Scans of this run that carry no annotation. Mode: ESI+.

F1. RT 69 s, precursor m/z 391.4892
-----
148.972 [100]
279.067 [31]
166.974 [22]
113.061 [11]
150.018 [7]
121.104 [5]
280.060 [4]
182.053 [4]
260.889 [4]
167.929 [4]
335.105 [3]
374.322 [3]
374.079 [2]
260.102 [2]
291.148 [2]
-----

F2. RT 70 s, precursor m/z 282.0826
-----
180.004 [100]
247.192 [87]
265.176 [59]
180.988 [18]
149.082 [17]
135.024 [12]
263.198 [12]
165.098 [11]
153.110 [11]
121.082 [9]
262.130 [8]
177.177 [8]
266.180 [8]
181.983 [7]
191.138 [7]
198.180 [7]
264.018 [7]
163.084 [7]
-----

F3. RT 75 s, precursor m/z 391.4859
-----
148.976 [100]
279.044 [31]
166.966 [18]
149.979 [8]
121.100 [4]
260.219 [3]
112.936 [3]
260.794 [3]
268.202 [3]
167.869 [3]
182.032 [3]
374.201 [2]
-----

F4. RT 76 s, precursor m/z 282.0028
-----
247.203 [100]
180.049 [93]
265.226 [80]
163.051 [19]
135.155 [15]
263.124 [14]
149.075 [12]
182.022 [11]
153.040 [11]
181.012 [9]
151.060 [7]
245.222 [7]
107.079 [7]
167.133 [6]
191.127 [6]
109.113 [6]
111.089 [6]
264.123 [6]
-----

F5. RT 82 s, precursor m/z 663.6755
-----
607.265 [100]
551.271 [63]
552.245 [37]
608.216 [26]
495.192 [18]
496.183 [12]
551.592 [7]
553.246 [6]
607.655 [5]
497.266 [5]
495.430 [4]
608.363 [3]
609.184 [3]
549.193 [2]
599.768 [2]
644.286 [2]
-----

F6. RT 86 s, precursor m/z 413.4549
-----
301.072 [100]
188.930 [16]
302.082 [14]
377.201 [11]
147.054 [11]
370.122 [11]
170.939 [10]
408.088 [9]
270.116 [8]
393.924 [7]
314.928 [6]
395.397 [6]
396.116 [6]
396.345 [5]
392.241 [5]
351.053 [5]
285.186 [4]
363.241 [4]
-----

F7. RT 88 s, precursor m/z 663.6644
-----
607.292 [100]
551.249 [72]
552.242 [42]
608.268 [39]
495.204 [20]
496.176 [16]
552.661 [5]
625.719 [4]
644.859 [3]
573.848 [3]
648.324 [3]
549.271 [3]
649.053 [3]
474.989 [3]
599.026 [3]
618.399 [3]
589.098 [2]
336.166 [2]
-----

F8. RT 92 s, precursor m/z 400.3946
-----
147.032 [100]
300.083 [17]
203.116 [15]
164.046 [12]
384.119 [11]
344.177 [11]
383.239 [11]
134.144 [10]
351.111 [10]
285.741 [9]
230.990 [9]
389.304 [8]
388.029 [8]
299.088 [8]
392.117 [8]
376.057 [8]
327.840 [7]
164.207 [7]
-----

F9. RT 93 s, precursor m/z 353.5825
-----
334.069 [100]
308.019 [98]
334.345 [95]
335.060 [93]
285.050 [86]
214.974 [81]
287.078 [57]
167.068 [56]
333.070 [55]
293.873 [54]
165.129 [53]
168.944 [42]
299.022 [38]
337.026 [38]
336.069 [37]
242.967 [35]
255.084 [34]
305.911 [33]
-----

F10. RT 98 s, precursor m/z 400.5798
-----
147.019 [100]
300.131 [55]
164.075 [43]
335.152 [27]
385.209 [17]
256.293 [15]
379.741 [14]
356.090 [14]
382.216 [12]
368.021 [12]
115.081 [11]
381.141 [11]
251.178 [11]
331.836 [10]
201.147 [10]
382.960 [10]
365.741 [10]
238.959 [10]
-----

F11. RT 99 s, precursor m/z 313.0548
-----
255.954 [100]
294.181 [96]
256.143 [86]
133.095 [57]
298.806 [54]
257.158 [52]
172.138 [50]
109.098 [42]
211.084 [41]
284.051 [39]
199.983 [35]
155.918 [35]
204.866 [32]
279.178 [31]
296.273 [30]
295.050 [30]
156.119 [30]
176.115 [29]
-----

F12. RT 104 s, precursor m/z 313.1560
-----
256.067 [100]
293.189 [46]
296.363 [38]
237.220 [35]
297.021 [31]
253.175 [31]
294.929 [26]
155.974 [26]
199.926 [25]
294.212 [25]
269.053 [25]
183.178 [22]
295.866 [21]
136.022 [20]
239.006 [20]
270.147 [19]
135.046 [18]
226.866 [18]
-----

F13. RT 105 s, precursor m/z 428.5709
-----
147.075 [100]
409.279 [31]
327.147 [26]
216.158 [16]
343.147 [16]
310.103 [15]
299.923 [15]
365.085 [14]
374.188 [14]
214.928 [13]
408.830 [13]
392.957 [13]
412.179 [12]
164.086 [12]
367.411 [11]
273.198 [11]
411.273 [10]
328.246 [10]
-----

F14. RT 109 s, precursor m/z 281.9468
-----
180.000 [100]
247.182 [95]
265.183 [59]
149.141 [16]
263.149 [15]
182.140 [14]
163.172 [13]
153.084 [10]
135.135 [9]
123.089 [9]
181.120 [9]
137.138 [9]
125.002 [9]
177.191 [8]
191.211 [8]
100.136 [8]
245.192 [6]
107.005 [6]
-----

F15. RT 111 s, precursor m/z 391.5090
-----
149.009 [100]
167.010 [27]
278.900 [21]
149.985 [10]
279.085 [10]
260.735 [6]
374.259 [6]
388.103 [3]
372.210 [3]
267.101 [3]
260.911 [3]
121.012 [3]
260.082 [2]
181.992 [2]
167.949 [2]
375.205 [2]
-----

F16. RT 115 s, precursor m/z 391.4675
-----
148.976 [100]
279.042 [30]
166.967 [26]
149.980 [10]
113.089 [8]
121.107 [4]
260.987 [4]
372.121 [4]
260.042 [3]
280.079 [3]
167.960 [3]
268.112 [3]
389.853 [2]
388.036 [2]
259.744 [2]
374.007 [2]
-----

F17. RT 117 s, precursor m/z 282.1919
-----
180.049 [100]
247.157 [92]
265.212 [91]
263.189 [18]
135.117 [18]
163.117 [17]
177.157 [17]
149.098 [14]
245.175 [14]
248.123 [13]
180.992 [10]
121.103 [9]
136.068 [9]
153.071 [8]
137.051 [8]
125.124 [8]
109.114 [8]
123.077 [8]
-----

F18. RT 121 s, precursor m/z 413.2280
-----
301.092 [100]
302.131 [16]
188.972 [16]
395.033 [14]
370.260 [13]
177.084 [11]
347.092 [10]
299.214 [9]
302.929 [8]
369.271 [8]
369.067 [7]
190.991 [7]
325.116 [7]
259.180 [7]
308.022 [7]
391.156 [7]
213.980 [6]
234.104 [6]
-----

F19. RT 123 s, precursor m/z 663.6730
-----
607.253 [100]
551.228 [86]
495.251 [33]
552.252 [29]
608.256 [28]
496.218 [28]
553.273 [6]
606.829 [5]
550.343 [3]
617.959 [3]
619.107 [3]
608.561 [3]
551.581 [3]
625.682 [3]
272.022 [3]
616.978 [3]
618.246 [3]
354.241 [3]
-----

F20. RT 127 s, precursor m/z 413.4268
-----
301.068 [100]
395.109 [19]
302.135 [17]
380.032 [16]
188.964 [15]
369.093 [13]
396.262 [12]
308.094 [12]
397.033 [11]
356.928 [10]
350.948 [10]
170.947 [10]
323.991 [9]
207.991 [9]
355.306 [9]
327.866 [9]
394.772 [8]
388.838 [8]
-----

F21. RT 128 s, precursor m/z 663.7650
-----
607.237 [100]
551.241 [69]
552.253 [30]
495.191 [19]
608.316 [19]
496.195 [13]
497.124 [9]
553.240 [4]
647.993 [4]
602.166 [4]
609.237 [4]
510.907 [3]
549.085 [3]
646.805 [3]
607.931 [2]
606.689 [2]
586.983 [2]
551.775 [2]
-----

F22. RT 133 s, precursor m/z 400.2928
-----
147.049 [100]
164.092 [30]
383.120 [21]
380.987 [20]
256.203 [17]
354.726 [17]
300.030 [13]
357.116 [12]
376.803 [11]
311.209 [11]
136.999 [9]
341.897 [9]
327.871 [9]
173.084 [9]
219.993 [9]
377.897 [8]
367.710 [7]
334.334 [7]
-----

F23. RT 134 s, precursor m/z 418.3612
-----
400.313 [100]
182.068 [91]
121.046 [43]
401.119 [31]
401.342 [26]
148.952 [23]
383.241 [19]
136.084 [19]
310.803 [17]
402.135 [17]
399.270 [15]
387.063 [15]
372.897 [14]
401.743 [14]
147.038 [14]
122.013 [13]
407.709 [13]
339.882 [13]
-----

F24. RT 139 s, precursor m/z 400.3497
-----
147.030 [100]
300.126 [42]
383.139 [19]
368.024 [19]
310.107 [13]
164.171 [12]
339.116 [11]
301.134 [11]
270.897 [9]
355.234 [9]
317.053 [9]
133.959 [9]
355.866 [9]
189.023 [8]
376.728 [8]
256.178 [8]
121.093 [8]
117.100 [8]
-----

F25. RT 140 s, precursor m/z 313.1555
-----
256.002 [100]
123.139 [93]
199.870 [69]
296.331 [63]
155.960 [51]
109.101 [46]
267.159 [43]
253.158 [43]
250.981 [38]
200.990 [32]
227.096 [31]
159.022 [30]
117.044 [29]
295.105 [29]
246.960 [29]
293.209 [27]
211.960 [26]
191.048 [25]
-----

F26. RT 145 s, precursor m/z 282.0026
-----
247.199 [100]
179.996 [100]
265.172 [87]
163.134 [18]
263.228 [16]
149.093 [16]
181.020 [15]
177.193 [14]
109.091 [12]
121.071 [12]
153.017 [11]
245.085 [11]
262.145 [10]
135.173 [9]
191.179 [9]
266.104 [8]
148.035 [7]
226.148 [7]
-----

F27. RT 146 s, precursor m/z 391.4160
-----
149.009 [100]
166.964 [29]
279.002 [25]
149.949 [12]
112.893 [6]
260.327 [5]
260.917 [4]
121.024 [4]
372.316 [3]
113.151 [3]
279.857 [3]
374.247 [3]
278.236 [3]
267.003 [2]
168.022 [2]
259.842 [2]
268.094 [2]
-----

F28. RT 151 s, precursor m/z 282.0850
-----
180.006 [100]
247.205 [93]
265.209 [75]
149.095 [21]
248.167 [17]
181.036 [15]
163.101 [15]
182.067 [11]
266.194 [11]
153.071 [11]
263.067 [10]
135.125 [9]
148.062 [9]
137.145 [8]
177.127 [8]
252.094 [8]
195.111 [8]
111.077 [8]
-----

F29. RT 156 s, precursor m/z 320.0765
-----
290.083 [100]
207.053 [23]
301.967 [14]
300.320 [13]
245.959 [13]
133.013 [12]
191.914 [11]
162.016 [9]
181.995 [8]
308.164 [7]
303.221 [7]
162.971 [6]
165.051 [6]
291.154 [6]
262.147 [6]
181.034 [6]
301.123 [6]
122.044 [6]
-----

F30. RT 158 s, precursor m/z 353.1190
-----
334.099 [100]
214.978 [87]
335.217 [61]
308.054 [56]
277.053 [43]
336.159 [42]
284.909 [41]
330.767 [37]
311.062 [35]
165.052 [34]
335.930 [34]
279.078 [31]
320.956 [24]
186.993 [21]
237.866 [20]
262.930 [19]
215.948 [18]
336.959 [17]
-----

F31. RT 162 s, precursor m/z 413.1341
-----
301.017 [100]
302.038 [21]
389.380 [17]
283.305 [15]
189.041 [11]
147.076 [11]
259.321 [11]
285.072 [9]
376.937 [9]
394.920 [9]
275.146 [9]
393.072 [8]
283.030 [8]
170.835 [7]
383.022 [7]
394.138 [7]
311.090 [6]
399.991 [6]
-----

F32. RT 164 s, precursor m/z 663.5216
-----
551.233 [100]
607.269 [86]
608.262 [40]
552.236 [32]
495.231 [31]
496.169 [25]
615.911 [6]
607.592 [5]
553.362 [5]
497.127 [4]
609.284 [4]
336.014 [4]
551.679 [4]
644.901 [3]
449.523 [3]
554.772 [3]
643.961 [3]
600.107 [3]
-----

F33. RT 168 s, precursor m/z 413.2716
-----
301.088 [100]
395.312 [18]
377.974 [14]
217.169 [12]
366.093 [11]
376.342 [10]
302.181 [10]
394.153 [9]
301.925 [9]
394.891 [9]
367.914 [8]
407.679 [8]
382.991 [8]
147.044 [8]
275.219 [7]
260.274 [6]
309.147 [5]
329.158 [5]
-----

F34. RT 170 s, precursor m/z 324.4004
-----
114.078 [100]
193.009 [49]
289.134 [46]
307.048 [46]
310.084 [31]
306.044 [30]
124.999 [27]
156.091 [14]
133.991 [14]
198.022 [12]
115.077 [11]
282.031 [11]
156.803 [11]
277.913 [10]
305.053 [10]
194.010 [10]
249.085 [9]
308.086 [8]
-----

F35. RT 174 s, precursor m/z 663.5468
-----
607.298 [100]
551.234 [90]
552.251 [38]
608.265 [33]
495.186 [28]
496.232 [18]
551.401 [14]
549.156 [7]
599.863 [6]
552.630 [6]
497.177 [5]
646.030 [4]
604.212 [4]
608.821 [4]
553.196 [4]
435.023 [3]
574.928 [3]
618.753 [3]
-----

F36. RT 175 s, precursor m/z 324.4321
-----
114.090 [100]
306.068 [95]
310.028 [86]
192.988 [67]
156.039 [43]
288.996 [33]
305.137 [31]
301.789 [30]
264.097 [29]
308.134 [29]
309.129 [27]
308.834 [25]
258.834 [24]
289.155 [23]
307.254 [22]
205.045 [21]
152.159 [21]
306.964 [20]
-----

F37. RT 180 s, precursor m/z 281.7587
-----
247.185 [100]
180.026 [98]
265.217 [74]
149.101 [22]
182.041 [16]
163.126 [16]
181.044 [16]
263.154 [14]
142.094 [11]
121.163 [11]
137.101 [11]
177.066 [11]
153.066 [10]
135.055 [9]
109.100 [9]
191.118 [9]
165.175 [7]
148.021 [6]
-----

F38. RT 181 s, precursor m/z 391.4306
-----
148.988 [100]
278.996 [22]
166.976 [21]
278.715 [9]
279.953 [8]
113.109 [7]
149.969 [5]
121.076 [4]
268.180 [4]
375.116 [4]
335.185 [2]
280.151 [2]
266.930 [2]
387.766 [2]
387.307 [2]
376.260 [2]
-----

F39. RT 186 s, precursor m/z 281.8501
-----
180.040 [100]
247.170 [78]
265.208 [57]
263.169 [27]
177.138 [20]
135.058 [19]
149.133 [16]
245.179 [15]
121.133 [13]
163.049 [11]
182.040 [9]
191.119 [9]
181.042 [9]
153.021 [9]
123.055 [9]
262.076 [8]
198.153 [7]
165.126 [6]
-----

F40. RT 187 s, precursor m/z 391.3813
-----
148.991 [100]
279.063 [28]
166.973 [21]
113.085 [7]
149.978 [7]
279.923 [4]
190.023 [3]
260.937 [3]
266.127 [3]
259.974 [3]
182.143 [3]
372.359 [3]
276.866 [3]
347.037 [2]
373.371 [2]
370.102 [2]
169.081 [2]
195.036 [2]
-----

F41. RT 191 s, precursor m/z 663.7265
-----
607.265 [100]
551.190 [80]
552.265 [33]
608.211 [25]
495.170 [21]
496.177 [13]
609.325 [8]
589.914 [5]
549.271 [5]
526.427 [4]
469.991 [4]
497.228 [4]
602.186 [4]
645.721 [4]
464.178 [3]
439.146 [3]
416.991 [3]
542.365 [3]
-----

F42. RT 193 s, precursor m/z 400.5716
-----
147.043 [100]
383.114 [39]
300.052 [34]
382.097 [26]
164.054 [25]
256.214 [22]
299.150 [22]
373.160 [20]
142.022 [17]
365.100 [17]
276.022 [16]
303.804 [14]
285.096 [13]
121.003 [12]
327.834 [11]
393.000 [11]
152.053 [10]
381.685 [9]
-----

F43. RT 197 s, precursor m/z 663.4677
-----
551.179 [100]
607.273 [87]
552.225 [34]
608.231 [32]
495.203 [31]
496.232 [20]
551.317 [12]
497.242 [8]
643.629 [7]
645.001 [6]
608.599 [6]
645.786 [5]
467.961 [4]
600.000 [4]
634.147 [4]
626.763 [4]
390.272 [3]
577.933 [3]
-----

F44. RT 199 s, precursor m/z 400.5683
-----
147.051 [100]
383.181 [56]
384.145 [24]
300.095 [21]
164.045 [18]
309.976 [18]
256.161 [18]
120.970 [18]
335.209 [17]
391.336 [15]
338.085 [13]
262.708 [13]
354.974 [12]
399.022 [11]
133.108 [11]
219.174 [10]
381.166 [10]
296.104 [8]
-----

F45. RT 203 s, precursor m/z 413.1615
-----
301.105 [100]
302.132 [25]
188.912 [12]
170.944 [11]
368.143 [8]
377.077 [8]
395.233 [7]
232.178 [6]
230.963 [6]
397.292 [5]
327.178 [5]
190.959 [5]
411.334 [4]
158.959 [4]
324.151 [4]
394.014 [4]
266.123 [4]
405.086 [4]
-----

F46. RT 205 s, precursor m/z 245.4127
-----
120.072 [100]
217.042 [37]
212.981 [26]
202.115 [13]
120.991 [13]
226.037 [11]
226.996 [11]
195.012 [10]
136.076 [9]
185.060 [8]
216.021 [7]
178.990 [6]
161.102 [6]
189.115 [6]
186.115 [5]
135.022 [5]
126.022 [5]
172.115 [5]
-----

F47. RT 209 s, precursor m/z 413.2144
-----
301.010 [100]
395.092 [22]
188.904 [18]
202.116 [17]
170.939 [15]
303.165 [10]
231.233 [10]
394.021 [9]
336.035 [9]
372.898 [9]
252.911 [8]
217.180 [8]
213.053 [8]
301.963 [8]
287.227 [8]
155.965 [7]
285.276 [7]
142.024 [7]
-----

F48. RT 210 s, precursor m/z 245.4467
-----
120.004 [100]
195.005 [81]
217.019 [55]
217.204 [52]
227.008 [51]
182.051 [33]
185.074 [32]
136.104 [28]
202.178 [27]
227.960 [19]
116.047 [19]
215.928 [19]
189.991 [18]
213.053 [17]
131.053 [17]
102.990 [16]
107.062 [15]
187.147 [15]
-----

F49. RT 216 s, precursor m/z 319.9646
-----
289.991 [100]
303.015 [49]
303.238 [41]
230.085 [34]
221.942 [33]
290.173 [30]
271.996 [28]
293.117 [24]
161.967 [22]
203.000 [22]
277.897 [21]
300.932 [20]
275.035 [19]
247.866 [18]
302.192 [18]
176.991 [17]
288.962 [17]
247.010 [16]
-----

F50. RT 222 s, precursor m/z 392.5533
-----
300.031 [100]
148.988 [57]
207.032 [39]
375.051 [38]
216.020 [27]
279.074 [26]
361.089 [21]
301.043 [16]
166.984 [15]
149.982 [9]
343.067 [9]
376.073 [6]
217.049 [6]
113.071 [6]
207.997 [6]
333.093 [5]
374.010 [5]
260.841 [4]
-----

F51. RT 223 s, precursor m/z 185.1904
-----
139.078 [100]
140.865 [65]
151.897 [56]
165.053 [45]
169.084 [33]
125.038 [22]
141.862 [9]
155.094 [2]
-----

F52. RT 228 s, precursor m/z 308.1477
-----
192.964 [100]
231.064 [77]
290.067 [62]
266.096 [57]
249.081 [47]
263.082 [38]
273.042 [25]
291.040 [25]
289.042 [18]
232.054 [11]
140.082 [11]
116.096 [9]
193.993 [8]
245.112 [7]
264.090 [7]
267.092 [7]
158.075 [7]
165.061 [7]
-----

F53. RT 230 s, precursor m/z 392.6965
-----
148.990 [100]
278.970 [38]
166.979 [30]
376.115 [23]
374.109 [18]
260.300 [13]
260.953 [12]
150.024 [10]
113.038 [9]
300.045 [7]
375.143 [6]
373.107 [6]
294.017 [5]
232.921 [5]
279.993 [5]
293.025 [4]
260.061 [4]
168.945 [4]
-----

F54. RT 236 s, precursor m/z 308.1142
-----
289.033 [100]
193.002 [70]
231.080 [64]
290.046 [46]
266.097 [27]
249.070 [25]
263.055 [25]
291.073 [24]
246.975 [23]
273.059 [17]
271.015 [16]
243.053 [15]
140.069 [10]
267.108 [8]
272.034 [8]
181.118 [7]
247.991 [6]
116.140 [6]
-----

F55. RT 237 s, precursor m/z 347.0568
-----
232.972 [100]
329.025 [57]
311.040 [21]
285.039 [15]
328.125 [12]
327.049 [11]
190.955 [9]
303.047 [9]
283.333 [9]
147.066 [8]
330.047 [7]
317.077 [7]
305.105 [7]
286.045 [6]
312.038 [6]
137.114 [6]
192.870 [5]
324.988 [5]
-----

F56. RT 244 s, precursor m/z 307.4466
-----
289.006 [100]
290.041 [24]
247.032 [15]
271.033 [10]
111.086 [4]
229.034 [4]
232.919 [2]
167.035 [2]
139.005 [2]
-----

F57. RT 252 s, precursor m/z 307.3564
-----
289.033 [100]
271.036 [18]
246.984 [16]
288.083 [15]
111.103 [11]
289.993 [10]
243.041 [6]
193.023 [6]
232.990 [5]
139.059 [5]
231.031 [4]
272.051 [3]
248.007 [3]
262.959 [3]
157.177 [2]
112.146 [2]
204.942 [2]
-----

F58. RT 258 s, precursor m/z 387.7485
-----
371.045 [100]
175.098 [31]
290.996 [28]
272.995 [17]
353.072 [10]
343.030 [9]
369.121 [9]
248.954 [8]
176.112 [7]
331.121 [7]
193.032 [5]
370.107 [5]
148.047 [5]
132.979 [4]
255.096 [3]
229.009 [3]
246.043 [3]
343.954 [3]
-----

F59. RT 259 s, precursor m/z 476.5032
-----
459.222 [100]
460.134 [17]
457.089 [11]
460.306 [5]
458.221 [3]
371.125 [3]
390.027 [3]
265.934 [3]
-----

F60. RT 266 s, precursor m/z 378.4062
-----
360.105 [100]
361.093 [23]
262.049 [16]
192.118 [12]
280.070 [8]
291.022 [8]
210.180 [6]
244.041 [5]
343.137 [4]
263.055 [3]
362.067 [2]
166.058 [2]
193.058 [2]
164.117 [2]
124.049 [2]
-----

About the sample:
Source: Fungi
Acquired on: amaZon X
Preparation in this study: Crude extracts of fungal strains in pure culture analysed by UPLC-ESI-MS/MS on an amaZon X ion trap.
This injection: method: UPLC-ESI-MS/MS, amaZon X; material: crude extract of pure fungal culture; setting: root endosphere isolate
Title: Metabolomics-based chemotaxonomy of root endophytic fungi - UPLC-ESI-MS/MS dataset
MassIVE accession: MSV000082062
